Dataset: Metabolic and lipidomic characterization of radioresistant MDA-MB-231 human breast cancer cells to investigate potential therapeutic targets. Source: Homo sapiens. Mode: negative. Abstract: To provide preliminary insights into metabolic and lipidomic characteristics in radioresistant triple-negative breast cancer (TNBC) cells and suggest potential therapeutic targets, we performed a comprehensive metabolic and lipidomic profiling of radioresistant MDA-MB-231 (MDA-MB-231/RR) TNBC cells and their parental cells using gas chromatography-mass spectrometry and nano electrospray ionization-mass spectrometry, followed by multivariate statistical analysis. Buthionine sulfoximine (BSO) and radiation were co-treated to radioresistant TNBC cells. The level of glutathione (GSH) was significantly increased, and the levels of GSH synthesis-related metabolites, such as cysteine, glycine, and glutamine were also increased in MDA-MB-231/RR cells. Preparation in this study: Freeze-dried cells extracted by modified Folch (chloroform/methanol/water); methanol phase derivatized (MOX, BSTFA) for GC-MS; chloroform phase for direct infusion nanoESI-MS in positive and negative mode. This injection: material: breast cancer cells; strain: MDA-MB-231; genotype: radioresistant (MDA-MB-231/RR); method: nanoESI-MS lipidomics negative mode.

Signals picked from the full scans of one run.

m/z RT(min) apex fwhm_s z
861.7 1.38 4.1e3 3 -
774.5 1.38 3.8e3 4 -
642.1 1.38 3.2e3 9 1
591.0 1.38 3.1e3 9 -
633.9 1.38 3.1e3 2 -
836.9 1.38 2.9e3 2 1
1041.6 1.38 2.7e3 3 -
588.1 1.38 5.6e3 12 -
835.6 1.38 4.5e3 7 -
509.7 1.38 2.8e3 1 -
635.4 1.38 2.7e3 3 -
557.0 1.39 5.6e3 13 -
805.6 1.39 5.2e3 6 -
759.3 1.39 5.1e3 3 -
719.6 1.39 4.3e3 5 -
596.6 1.39 3.8e3 1 -
634.2 1.39 3.8e3 8 -
764.5 1.39 2.9e3 3 -
605.0 1.39 2.9e3 9 -
630.9 1.39 5.0e3 8 -
613.0 1.39 4.8e3 8 -
1085.6 1.39 3.6e3 3 1
591.0 1.39 3.3e3 4 -
510.3 1.39 2.8e3 9 -
744.7 1.39 2.7e3 7 -
607.0 1.39 6.5e3 11 -
718.6 1.39 5.6e3 2 -
863.7 1.39 5.3e3 10 -
809.5 1.39 5.2e3 6 -
615.3 1.39 4.9e3 9 -
632.6 1.39 4.5e3 19 -
509.4 1.39 3.7e3 1 -
775.8 1.39 3.4e3 3 -
640.0 1.39 3.4e3 5 -
865.6 1.39 3.1e3 5 1
760.8 1.39 6.7e3 4 -
806.6 1.39 5.3e3 10 -
1065.7 1.39 4.1e3 6 -
600.9 1.39 3.0e3 8 -
1085.6 1.39 2.7e3 8 -
616.2 1.40 6.4e3 3 -
596.3 1.40 6.1e3 6 -
559.7 1.40 4.0e3 2 -
636.2 1.40 2.7e3 9 -
592.2 1.40 5.2e3 10 -
614.0 1.40 4.8e3 3 -
600.0 1.40 4.8e3 2 -
762.6 1.40 3.4e3 1 -
1065.5 1.40 3.4e3 4 -
861.7 1.40 3.3e3 3 1
1061.6 1.40 3.0e3 14 -
1087.4 1.40 3.2e3 6 1
540.1 1.40 3.0e3 8 -
597.8 1.40 2.9e3 2 -
1088.6 1.40 2.9e3 8 -
804.4 1.40 2.9e3 5 -
654.3 1.40 2.9e3 7 -
887.8 1.40 5.6e3 1 -
757.7 1.40 4.1e3 11 -
599.1 1.40 3.9e3 4 -
597.4 1.40 3.7e3 6 -
608.0 1.41 6.8e3 6 -
538.2 1.41 4.8e3 7 -
534.2 1.41 4.2e3 7 -
617.3 1.41 2.9e3 1 -
833.1 1.41 2.9e3 2 -
809.1 1.41 6.1e3 1 -
551.1 1.41 4.2e3 8 -
1062.3 1.41 3.6e3 18 -
628.2 1.41 3.1e3 5 -
745.6 1.41 3.0e3 4 -
1036.5 1.41 3.0e3 3 -
805.4 1.41 4.2e3 7 -
590.3 1.41 4.1e3 3 -
716.5 1.41 3.1e3 6 -
773.5 1.41 3.0e3 7 -
833.6 1.41 4.1e3 10 -
844.3 1.41 4.0e3 3 -
1068.5 1.41 3.7e3 12 -
556.5 1.41 3.4e3 2 -
1096.8 1.41 2.7e3 3 -
640.1 1.41 3.8e3 7 -
831.0 1.41 2.9e3 4 -
1089.7 1.41 2.8e3 19 -
751.5 1.41 2.8e3 10 -
610.5 1.42 6.5e3 3 -
557.0 1.42 5.9e3 7 -
577.8 1.42 4.7e3 3 -
1064.8 1.42 3.8e3 8 -
597.9 1.42 3.5e3 13 -
1061.4 1.42 3.4e3 4 -
835.1 1.42 3.3e3 4 -
762.0 1.42 3.3e3 2 -
812.5 1.42 3.2e3 2 -
577.4 1.42 3.1e3 2 -
628.1 1.42 3.1e3 1 -
1063.3 1.42 3.0e3 7 -
1042.7 1.42 2.9e3 2 -
1087.4 1.42 2.7e3 2 -
587.5 1.42 6.7e3 4 -
785.2 1.42 5.7e3 2 -
560.5 1.42 5.2e3 5 -
819.5 1.42 4.6e3 2 -
776.6 1.42 3.2e3 4 -
1085.8 1.42 2.9e3 1 -
887.6 1.42 6.1e3 16 -
605.1 1.42 3.4e3 4 -
818.2 1.42 3.4e3 3 -
591.3 1.42 3.2e3 5 -
591.7 1.42 3.0e3 4 -
1069.6 1.42 2.7e3 10 -
1056.0 1.42 2.7e3 9 -
871.6 1.42 2.7e3 1 -
612.3 1.42 6.2e3 8 -
613.1 1.42 5.7e3 7 -
509.2 1.42 5.4e3 4 -
590.1 1.42 5.0e3 8 -
719.6 1.42 4.5e3 5 -
744.7 1.42 3.2e3 5 -
811.3 1.42 3.0e3 10 -
624.3 1.42 2.9e3 6 -
1069.1 1.42 2.7e3 2 -
748.6 1.42 6.7e3 6 1
632.0 1.42 4.2e3 7 -
742.6 1.42 3.3e3 9 -
622.4 1.42 2.7e3 2 -
568.3 1.43 5.8e3 16 1
1040.5 1.43 4.1e3 9 -
888.7 1.43 3.5e3 7 -
718.3 1.43 3.2e3 1 -
722.6 1.43 3.6e3 6 -
508.4 1.43 3.2e3 2 -
592.8 1.43 2.9e3 4 -
656.3 1.43 2.7e3 10 -
718.7 1.43 6.9e3 1 -
612.2 1.43 6.1e3 15 -
580.3 1.43 5.3e3 9 -
606.1 1.43 4.3e3 5 -
511.1 1.43 4.2e3 7 -
1067.9 1.43 4.0e3 9 -
606.5 1.43 4.8e3 1 -
1065.3 1.43 3.8e3 4 -
626.4 1.43 3.5e3 6 1
626.1 1.43 3.1e3 8 1
560.8 1.44 6.3e3 2 -
587.8 1.44 5.5e3 11 -
590.2 1.44 4.7e3 7 -
576.2 1.44 4.1e3 12 -
581.9 1.44 3.9e3 4 -
632.8 1.44 3.9e3 8 -
721.5 1.44 3.6e3 4 -
1036.8 1.44 2.8e3 6 -
617.1 1.44 4.3e3 10 -
775.6 1.44 4.2e3 5 -
810.9 1.44 3.9e3 4 -
613.8 1.44 3.8e3 3 -
776.7 1.44 3.7e3 6 -
746.6 1.44 3.1e3 10 -
1056.6 1.44 2.8e3 4 -
886.6 1.44 6.7e3 10 -
583.7 1.44 5.8e3 1 -
582.3 1.44 5.6e3 3 -
1066.5 1.44 4.6e3 8 1
1013.0 1.44 2.9e3 3 -
836.5 1.44 3.7e3 9 -
579.3 1.44 3.4e3 17 -
640.2 1.44 3.0e3 2 -
864.4 1.44 2.7e3 6 -
760.7 1.44 6.5e3 1 -
759.3 1.44 5.3e3 10 -
534.6 1.44 4.6e3 2 -
567.7 1.44 3.7e3 5 -
606.9 1.45 6.7e3 11 -
785.0 1.45 6.2e3 6 -
600.0 1.45 4.6e3 6 1
630.8 1.45 4.5e3 20 -
593.6 1.45 4.5e3 3 -
550.2 1.45 4.2e3 8 -
790.7 1.45 3.9e3 1 1
597.4 1.45 3.5e3 2 -
774.5 1.45 3.3e3 7 -
1086.7 1.45 3.0e3 8 -
1035.7 1.45 2.9e3 3 -
600.9 1.45 2.9e3 9 -
611.9 1.45 5.9e3 7 -
597.2 1.45 4.1e3 8 -
764.4 1.45 3.2e3 4 -
540.2 1.45 3.5e3 5 -
592.5 1.45 3.4e3 1 -
721.6 1.45 3.3e3 7 -
1041.1 1.45 3.0e3 4 -
1089.7 1.45 2.9e3 14 1
758.2 1.45 5.5e3 12 -
606.5 1.45 5.5e3 1 -
576.1 1.45 4.9e3 11 -
750.6 1.45 4.0e3 2 -
540.1 1.45 3.7e3 8 -
549.1 1.45 3.5e3 8 -
636.0 1.45 2.9e3 10 -
761.3 1.45 5.7e3 9 1
559.3 1.45 5.4e3 3 -
784.2 1.45 4.4e3 1 -
818.5 1.46 6.4e3 9 -
511.1 1.46 4.7e3 4 -
508.8 1.46 3.7e3 3 -
549.7 1.46 3.5e3 2 -
1086.3 1.46 3.5e3 2 -
617.2 1.46 3.5e3 3 -
549.1 1.46 3.0e3 18 -
634.8 1.46 2.8e3 12 -
718.6 1.46 5.9e3 7 -
805.8 1.46 4.7e3 11 -
592.2 1.46 4.4e3 9 -
589.1 1.46 3.8e3 11 -
1014.3 1.46 3.0e3 10 -
720.6 1.46 2.6e3 3 -
789.4 1.46 7.0e3 7 -
835.6 1.46 4.3e3 7 -
718.3 1.46 4.0e3 1 -
580.9 1.46 3.3e3 11 -
591.0 1.46 2.9e3 11 -
577.1 1.46 2.9e3 9 -
791.5 1.46 2.9e3 3 -
865.7 1.46 2.9e3 6 -
807.0 1.46 6.5e3 7 -
612.8 1.46 4.4e3 1 -
819.5 1.46 4.2e3 3 -
810.7 1.46 4.1e3 2 -
1086.3 1.46 2.9e3 9 -
577.9 1.47 5.5e3 4 -
590.4 1.47 3.8e3 5 -
758.7 1.47 3.7e3 8 -
886.3 1.47 3.7e3 2 -
1038.4 1.47 3.3e3 6 -
539.1 1.47 5.7e3 13 -
748.6 1.47 5.5e3 3 1
834.5 1.47 4.1e3 5 -
1012.5 1.47 2.9e3 9 -
595.2 1.47 5.5e3 7 -
567.2 1.47 4.9e3 7 -
588.1 1.47 4.7e3 3 -
750.6 1.47 4.5e3 2 -
579.1 1.47 3.9e3 11 -
806.1 1.47 3.8e3 3 -
634.0 1.47 3.2e3 1 -
596.2 1.47 6.8e3 3 -
1041.6 1.47 4.0e3 10 1
861.7 1.47 3.9e3 4 1
1012.7 1.47 3.2e3 6 -
863.9 1.47 3.2e3 1 -
591.2 1.47 3.1e3 1 -
1037.4 1.47 2.7e3 11 -
758.2 1.47 4.7e3 6 -
593.5 1.47 3.7e3 2 -
533.1 1.47 3.5e3 17 -
569.2 1.47 3.1e3 3 -
758.1 1.48 5.5e3 6 -
579.1 1.48 3.6e3 10 -
640.9 1.48 2.7e3 1 -
567.1 1.48 6.6e3 7 -
556.8 1.48 4.9e3 4 -
631.3 1.48 4.2e3 6 -
1062.8 1.48 3.2e3 8 -
837.6 1.48 2.9e3 6 1
549.0 1.48 2.8e3 4 -
613.2 1.48 4.9e3 2 -
1065.8 1.48 4.0e3 10 -
766.6 1.48 3.9e3 4 1
750.6 1.48 3.6e3 3 -
630.2 1.48 3.0e3 1 -
540.3 1.48 3.0e3 2 -
636.3 1.48 2.8e3 8 -
759.3 1.48 5.2e3 7 -
593.3 1.48 4.1e3 12 -
557.9 1.48 3.5e3 7 -
580.0 1.48 3.3e3 3 -
816.5 1.48 3.3e3 3 -
648.4 1.48 2.7e3 2 -
1038.8 1.48 2.7e3 7 -
582.1 1.48 5.3e3 5 -
588.9 1.48 5.2e3 4 -
550.2 1.48 4.0e3 7 -
758.9 1.48 3.3e3 2 -
744.6 1.48 3.2e3 3 1
624.0 1.48 3.0e3 3 -
557.4 1.49 4.3e3 2 -
568.5 1.49 3.8e3 1 -
805.2 1.49 4.1e3 7 -
589.1 1.49 4.1e3 9 -
790.8 1.49 3.5e3 1 -
1086.0 1.49 2.7e3 9 -
983.5 1.49 2.7e3 1 -
1062.9 1.49 2.7e3 5 -
761.2 1.49 6.1e3 4 -
534.5 1.49 5.5e3 5 -
509.0 1.49 5.0e3 8 -
834.6 1.49 3.8e3 8 -
804.5 1.49 3.5e3 1 -
1066.0 1.49 3.5e3 2 -
1036.9 1.49 2.9e3 3 -
748.6 1.49 6.1e3 3 -
626.2 1.49 3.3e3 6 1
618.2 1.49 3.3e3 8 -
764.5 1.49 3.2e3 9 1
1068.7 1.49 3.1e3 3 -
830.4 1.49 2.8e3 2 -
1038.4 1.49 2.8e3 8 -
628.4 1.49 2.7e3 5 -
787.7 1.50 6.5e3 2 -
809.8 1.50 4.3e3 4 -
761.9 1.50 4.1e3 2 -
598.1 1.50 3.4e3 9 -
790.5 1.50 6.3e3 7 -
719.5 1.50 4.7e3 3 -
832.1 1.50 4.0e3 16 -
745.7 1.50 3.0e3 3 -
861.4 1.50 2.8e3 2 -
888.6 1.50 4.2e3 7 -
618.1 1.50 3.6e3 8 -
1042.4 1.50 2.9e3 4 -
693.6 1.50 2.9e3 5 -
638.3 1.50 2.6e3 6 -
565.8 1.50 6.6e3 3 -
632.0 1.50 5.5e3 5 -
862.7 1.50 3.6e3 3 -
599.2 1.50 3.1e3 3 -
831.1 1.50 2.8e3 3 -
581.8 1.50 3.8e3 4 -
552.1 1.50 3.7e3 7 -
639.7 1.50 2.9e3 5 -
633.9 1.50 2.9e3 8 -
644.1 1.50 2.8e3 4 -
1036.8 1.50 2.7e3 12 -
583.6 1.51 5.2e3 2 -
581.1 1.51 3.6e3 11 -
606.1 1.51 3.4e3 4 -
1095.8 1.51 3.4e3 5 -
742.7 1.51 2.9e3 6 1
863.7 1.51 4.9e3 5 -
831.7 1.51 3.6e3 7 -
640.4 1.51 2.8e3 2 -
583.3 1.51 7.0e3 4 -
718.6 1.51 6.9e3 4 -
539.1 1.51 6.5e3 13 -
587.5 1.51 5.2e3 4 -
790.1 1.51 4.1e3 2 -
608.1 1.51 6.9e3 6 -
784.6 1.51 4.1e3 3 -
720.6 1.51 2.8e3 6 -
784.3 1.51 4.9e3 13 -
592.2 1.51 4.8e3 9 -
722.6 1.51 4.0e3 3 -
595.7 1.51 3.2e3 1 -
887.8 1.52 5.8e3 2 1
614.0 1.52 5.5e3 4 -
538.6 1.52 4.4e3 1 -
836.6 1.52 3.8e3 7 -
606.2 1.52 3.7e3 2 -
550.1 1.52 3.6e3 3 -
1014.7 1.52 3.3e3 4 -
578.1 1.52 6.6e3 11 -
596.5 1.52 5.7e3 6 1
615.5 1.52 4.4e3 3 -
632.9 1.52 4.2e3 12 -
630.3 1.52 3.7e3 9 -
774.5 1.52 3.2e3 7 -
1084.7 1.52 2.8e3 2 -
834.9 1.52 2.7e3 3 -
559.3 1.52 5.7e3 3 -
552.2 1.52 3.5e3 7 -
1063.3 1.52 3.2e3 9 -
1040.8 1.52 3.0e3 4 1
805.5 1.52 4.9e3 5 -
835.5 1.52 4.9e3 11 -
861.6 1.52 3.9e3 6 -
747.2 1.52 3.4e3 1 -
837.5 1.52 3.0e3 8 -
590.0 1.53 4.7e3 3 -
757.8 1.53 4.0e3 2 -
540.2 1.53 3.3e3 6 -
1067.4 1.53 3.6e3 4 -
628.3 1.53 2.9e3 1 1
809.6 1.53 4.2e3 5 -
784.5 1.53 4.0e3 3 -
640.1 1.53 3.5e3 7 -
617.2 1.53 3.4e3 3 -
838.5 1.53 3.2e3 6 -
536.2 1.53 6.6e3 4 -
790.7 1.53 5.2e3 1 -
558.0 1.53 5.0e3 6 -
750.6 1.53 4.3e3 5 -
579.9 1.53 3.7e3 3 -
641.8 1.53 2.8e3 14 -
1039.1 1.53 2.7e3 5 -
560.7 1.53 7.0e3 3 -
596.2 1.53 6.5e3 10 -
539.5 1.53 5.1e3 1 -
641.2 1.53 3.4e3 7 -
833.1 1.53 3.0e3 1 -
604.9 1.53 2.8e3 7 -
